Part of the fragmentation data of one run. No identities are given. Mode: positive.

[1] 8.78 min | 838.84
(65.36, 13%), (135.01, 11%), (158.96, 57%), (192.11, 13%), (193.09, 11%),
(226.95, 100%), (294.93, 12%), (362.94, 33%), (430.90, 29%), (439.15, 13%)

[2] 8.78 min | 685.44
(303.07, 18%), (366.91, 16%), (513.50, 17%), (545.47, 15%), (668.04, 18%),
(682.49, 17%), (683.43, 21%), (683.63, 16%), (685.44, 100%), (685.53, 18%)

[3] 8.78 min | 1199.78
(158.97, 18%), (220.18, 18%), (226.94, 18%), (234.69, 18%), (380.32, 17%),
(499.42, 18%), (651.87, 17%), (703.50, 15%), (778.01, 16%), (1199.77, 100%)

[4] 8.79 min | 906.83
(158.96, 31%), (159.97, 18%), (226.95, 100%), (227.95, 30%), (362.93, 36%),
(430.91, 57%), (431.92, 19%), (498.93, 18%), (501.35, 18%), (502.86, 18%)

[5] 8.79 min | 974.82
(226.95, 100%), (226.98, 16%), (229.97, 18%), (294.95, 22%), (362.92, 54%),
(391.34, 17%), (429.29, 17%), (430.91, 49%), (572.76, 15%), (913.93, 22%)

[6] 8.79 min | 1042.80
(83.17, 26%), (92.00, 26%), (155.82, 28%), (158.97, 35%), (226.95, 100%),
(362.92, 86%), (430.91, 60%), (431.92, 41%), (566.88, 26%), (748.66, 33%)

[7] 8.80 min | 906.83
(158.97, 54%), (226.95, 100%), (226.98, 17%), (228.95, 13%), (336.19, 13%),
(362.93, 45%), (390.24, 14%), (394.32, 13%), (430.92, 51%), (462.89, 13%)

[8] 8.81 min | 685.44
(113.06, 20%), (113.75, 20%), (154.94, 21%), (175.15, 22%), (263.10, 25%),
(529.46, 22%), (654.37, 20%), (663.79, 23%), (685.43, 100%), (685.62, 20%)

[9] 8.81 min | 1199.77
(135.00, 17%), (165.42, 16%), (172.16, 16%), (219.18, 17%), (226.95, 23%),
(252.89, 17%), (661.80, 17%), (921.57, 22%), (942.66, 16%), (1199.77, 100%)

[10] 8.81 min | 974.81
(90.99, 19%), (97.10, 18%), (158.96, 40%), (226.95, 100%), (325.51, 20%),
(362.93, 37%), (364.96, 18%), (395.22, 19%), (430.91, 20%), (474.88, 26%)

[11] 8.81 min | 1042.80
(158.96, 27%), (226.95, 100%), (362.93, 59%), (373.03, 18%), (430.92, 39%),
(437.18, 21%), (498.90, 42%), (566.87, 22%), (714.63, 18%), (780.80, 17%)

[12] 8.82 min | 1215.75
(80.61, 32%), (226.95, 66%), (227.96, 32%), (362.94, 32%), (387.95, 32%),
(430.91, 47%), (566.88, 36%), (879.31, 43%), (896.20, 36%), (1215.73, 100%)

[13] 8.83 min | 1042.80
(158.96, 25%), (226.95, 100%), (294.93, 12%), (322.15, 11%), (362.92, 32%),
(371.17, 10%), (401.18, 10%), (430.92, 18%), (432.98, 11%), (566.89, 12%)

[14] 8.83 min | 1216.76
(87.36, 51%), (90.98, 65%), (158.96, 69%), (226.95, 100%), (227.95, 57%),
(656.36, 59%), (783.79, 53%), (933.90, 53%), (1159.43, 52%), (1216.74, 69%)

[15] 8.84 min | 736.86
(158.96, 64%), (162.94, 32%), (226.95, 100%), (261.15, 34%), (329.23, 50%),
(431.35, 37%), (673.41, 36%), (733.58, 37%), (736.49, 47%), (736.99, 37%)

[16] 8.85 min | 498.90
(90.98, 20%), (148.08, 18%), (150.05, 21%), (158.96, 100%), (159.00, 20%),
(226.95, 46%), (298.93, 20%), (412.17, 20%), (496.33, 19%), (497.32, 20%)

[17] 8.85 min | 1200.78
(219.17, 35%), (220.17, 18%), (226.95, 23%), (430.91, 18%), (706.77, 19%),
(810.00, 21%), (921.57, 20%), (922.54, 18%), (1000.77, 18%), (1200.77, 100%)

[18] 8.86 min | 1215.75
(226.95, 96%), (226.98, 30%), (362.92, 40%), (373.01, 31%), (669.76, 34%),
(859.89, 32%), (997.14, 30%), (1028.63, 34%), (1212.14, 29%), (1215.73, 100%)

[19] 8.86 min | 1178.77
(49.48, 20%), (226.95, 100%), (294.95, 17%), (362.93, 48%), (430.91, 50%),
(541.78, 22%), (566.92, 17%), (634.87, 23%), (634.91, 16%), (702.89, 21%)

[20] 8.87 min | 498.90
(90.99, 28%), (125.09, 32%), (156.98, 30%), (158.96, 100%), (162.94, 27%),
(226.95, 40%), (230.93, 29%), (268.11, 29%), (329.07, 28%), (415.34, 27%)

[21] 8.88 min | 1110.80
(67.40, 30%), (92.13, 28%), (169.06, 42%), (226.95, 77%), (362.92, 32%),
(430.92, 100%), (431.91, 31%), (465.21, 34%), (634.88, 30%), (819.20, 29%)

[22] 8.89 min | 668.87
(158.96, 100%), (226.95, 39%), (283.27, 48%), (311.29, 47%), (397.20, 29%),
(601.41, 28%), (636.41, 28%), (649.08, 27%), (667.14, 29%), (668.78, 29%)

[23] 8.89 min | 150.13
(55.22, 48%), (58.86, 50%), (81.90, 58%), (89.80, 46%), (106.06, 60%),
(120.06, 57%), (134.08, 100%), (134.10, 62%), (136.10, 60%), (150.13, 46%)

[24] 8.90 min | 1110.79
(158.97, 35%), (226.95, 100%), (245.53, 29%), (303.19, 26%), (329.23, 26%),
(362.92, 66%), (362.99, 28%), (414.07, 28%), (430.92, 53%), (431.90, 36%)

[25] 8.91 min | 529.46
(99.83, 19%), (226.96, 21%), (266.09, 23%), (278.98, 20%), (460.32, 23%),
(462.36, 22%), (471.35, 20%), (475.32, 19%), (527.33, 22%), (529.45, 100%)

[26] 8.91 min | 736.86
(114.64, 53%), (158.96, 100%), (165.16, 50%), (188.18, 50%), (226.95, 93%),
(399.24, 50%), (440.27, 51%), (465.05, 56%), (549.37, 62%), (736.49, 93%)

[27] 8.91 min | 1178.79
(158.96, 42%), (226.95, 100%), (281.44, 29%), (345.33, 33%), (362.93, 71%),
(430.91, 43%), (465.21, 24%), (498.88, 26%), (498.91, 40%), (737.46, 24%)

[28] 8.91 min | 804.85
(144.01, 24%), (215.75, 26%), (226.95, 100%), (300.93, 26%), (362.93, 27%),
(430.92, 29%), (434.90, 27%), (498.90, 27%), (528.32, 31%), (801.70, 28%)

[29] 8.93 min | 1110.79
(158.96, 22%), (226.95, 100%), (227.96, 21%), (241.91, 18%), (294.93, 19%),
(317.23, 19%), (362.93, 33%), (430.92, 40%), (498.89, 26%), (634.86, 23%)

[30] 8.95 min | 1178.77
(158.96, 23%), (226.95, 100%), (227.95, 38%), (362.93, 37%), (430.92, 27%),
(498.90, 44%), (566.92, 26%), (583.93, 24%), (634.88, 34%), (770.85, 23%)

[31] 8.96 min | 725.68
(212.20, 38%), (249.92, 35%), (301.22, 36%), (403.24, 35%), (685.44, 100%),
(686.44, 43%), (686.50, 47%), (696.48, 44%), (723.47, 70%), (725.81, 37%)

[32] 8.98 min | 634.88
(104.54, 13%), (158.96, 59%), (159.96, 15%), (225.41, 14%), (226.95, 100%),
(228.97, 14%), (389.26, 15%), (561.85, 17%), (634.74, 15%), (635.05, 15%)

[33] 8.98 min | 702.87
(57.11, 12%), (90.98, 16%), (158.96, 51%), (226.95, 100%), (227.96, 20%),
(237.12, 13%), (650.38, 13%), (671.98, 13%), (700.49, 17%), (702.80, 14%)

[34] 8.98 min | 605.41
(158.96, 47%), (161.06, 47%), (179.07, 53%), (207.06, 35%), (225.08, 46%),
(398.88, 34%), (489.31, 32%), (493.28, 38%), (605.40, 100%), (605.48, 39%)

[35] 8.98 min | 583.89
(128.07, 36%), (138.15, 31%), (174.94, 33%), (177.14, 33%), (217.04, 33%),
(226.95, 100%), (337.18, 31%), (518.27, 29%), (520.83, 31%), (523.41, 31%)

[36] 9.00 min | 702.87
(93.98, 8%), (132.98, 8%), (158.97, 41%), (226.95, 100%), (323.20, 8%),
(362.93, 8%), (603.43, 8%), (619.06, 8%), (671.67, 9%), (678.11, 8%)

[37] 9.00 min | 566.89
(93.01, 17%), (158.96, 100%), (205.12, 18%), (226.95, 84%), (230.93, 17%),
(302.87, 18%), (351.20, 16%), (563.34, 27%), (563.37, 24%), (565.38, 16%)

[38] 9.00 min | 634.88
(89.27, 16%), (90.98, 13%), (158.96, 61%), (226.95, 100%), (230.93, 13%),
(307.32, 14%), (406.88, 13%), (437.21, 15%), (545.36, 13%), (598.64, 14%)

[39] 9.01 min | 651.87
(73.50, 36%), (177.01, 33%), (226.95, 100%), (311.02, 35%), (619.39, 35%),
(629.09, 44%), (630.08, 41%), (648.43, 39%), (648.81, 34%), (649.44, 43%)

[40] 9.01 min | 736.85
(49.89, 24%), (158.96, 70%), (226.95, 100%), (261.10, 31%), (329.12, 28%),
(362.92, 42%), (450.17, 26%), (660.90, 31%), (736.51, 33%), (736.56, 40%)

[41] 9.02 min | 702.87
(48.33, 11%), (158.96, 42%), (159.97, 14%), (206.52, 9%), (226.95, 100%),
(227.95, 17%), (362.93, 11%), (430.92, 13%), (669.45, 10%), (702.47, 10%)

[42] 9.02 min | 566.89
(158.96, 100%), (159.97, 15%), (180.95, 13%), (187.24, 14%), (218.19, 14%),
(226.44, 12%), (226.95, 83%), (230.92, 21%), (532.85, 13%), (565.35, 18%)

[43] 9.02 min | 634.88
(126.93, 12%), (140.23, 12%), (158.96, 77%), (226.95, 100%), (227.96, 21%),
(263.44, 14%), (305.23, 11%), (333.16, 12%), (631.56, 13%), (632.48, 12%)

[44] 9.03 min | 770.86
(56.15, 8%), (68.35, 8%), (115.98, 10%), (158.97, 40%), (226.95, 100%),
(362.92, 19%), (417.35, 9%), (430.90, 10%), (751.54, 9%), (768.64, 11%)

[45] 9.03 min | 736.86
(63.12, 18%), (123.08, 20%), (158.96, 99%), (163.33, 24%), (180.76, 18%),
(226.95, 100%), (227.95, 19%), (362.91, 23%), (362.94, 34%), (434.91, 19%)

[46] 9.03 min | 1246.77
(226.95, 100%), (362.93, 84%), (566.89, 62%), (634.87, 34%), (634.92, 28%),
(731.81, 31%), (770.86, 62%), (814.77, 29%), (861.84, 28%), (936.24, 29%)

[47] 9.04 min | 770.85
(63.68, 9%), (158.96, 23%), (226.95, 100%), (291.25, 9%), (294.94, 9%),
(362.93, 18%), (363.93, 8%), (430.92, 11%), (497.33, 8%), (768.40, 10%)

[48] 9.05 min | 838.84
(138.17, 7%), (158.96, 33%), (161.00, 6%), (226.95, 100%), (230.47, 7%),
(335.20, 7%), (362.93, 23%), (430.91, 16%), (491.36, 7%), (813.90, 9%)

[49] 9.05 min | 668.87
(75.71, 64%), (158.97, 75%), (226.95, 100%), (283.27, 89%), (466.32, 52%),
(611.52, 52%), (648.44, 57%), (666.42, 52%), (666.91, 55%), (668.77, 62%)

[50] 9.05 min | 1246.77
(226.95, 100%), (226.98, 15%), (362.93, 16%), (382.75, 17%), (430.92, 23%),
(438.83, 15%), (498.89, 23%), (566.89, 24%), (770.88, 19%), (1049.20, 15%)

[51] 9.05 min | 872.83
(79.04, 32%), (207.07, 30%), (226.95, 100%), (231.94, 33%), (252.25, 35%),
(329.23, 44%), (352.84, 32%), (362.93, 39%), (451.61, 32%), (579.30, 32%)

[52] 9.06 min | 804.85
(158.96, 33%), (226.95, 100%), (227.96, 21%), (329.24, 43%), (362.92, 60%),
(420.85, 24%), (465.22, 36%), (669.61, 23%), (734.59, 23%), (784.22, 25%)

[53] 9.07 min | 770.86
(96.71, 9%), (158.96, 29%), (226.95, 100%), (294.93, 21%), (330.25, 10%),
(362.92, 19%), (430.91, 9%), (767.64, 8%), (768.72, 9%), (770.68, 10%)

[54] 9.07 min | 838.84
(158.96, 44%), (226.95, 100%), (230.92, 9%), (294.94, 12%), (294.97, 9%),
(297.99, 10%), (329.24, 11%), (362.92, 32%), (430.91, 12%), (498.89, 10%)

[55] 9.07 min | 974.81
(158.96, 57%), (226.95, 100%), (298.91, 21%), (329.24, 23%), (362.92, 41%),
(364.94, 22%), (430.91, 71%), (431.91, 22%), (465.21, 21%), (498.90, 20%)

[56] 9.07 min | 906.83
(158.96, 14%), (226.95, 100%), (227.96, 16%), (227.97, 11%), (329.25, 17%),
(330.25, 10%), (362.93, 42%), (430.91, 17%), (465.23, 20%), (498.90, 11%)

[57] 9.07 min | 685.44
(158.97, 24%), (226.95, 48%), (247.05, 18%), (276.18, 18%), (329.25, 25%),
(366.90, 18%), (430.91, 24%), (465.23, 23%), (685.44, 100%), (685.63, 26%)

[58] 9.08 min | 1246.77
(226.95, 100%), (294.94, 38%), (329.24, 42%), (362.93, 53%), (430.91, 92%),
(465.21, 31%), (498.90, 46%), (634.88, 30%), (702.87, 48%), (770.84, 30%)

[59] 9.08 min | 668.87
(295.22, 23%), (311.30, 24%), (329.24, 100%), (329.29, 34%), (330.25, 34%),
(397.23, 23%), (465.22, 29%), (666.45, 28%), (668.61, 38%), (668.89, 23%)

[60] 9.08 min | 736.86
(54.64, 32%), (90.98, 34%), (158.96, 60%), (226.95, 79%), (329.24, 62%),
(330.25, 100%), (397.23, 42%), (465.22, 53%), (466.22, 46%), (716.47, 46%)

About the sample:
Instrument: maXis
Study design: Fractions of extracts from 39 marine-derived actinomycete bacterial strains were analysed by LC-MS for natural product discovery. Solvent blanks are interspersed between samples. No experimental comparison is designed.
Sample: run type: blank
Project: ICBG Stuffs Upload
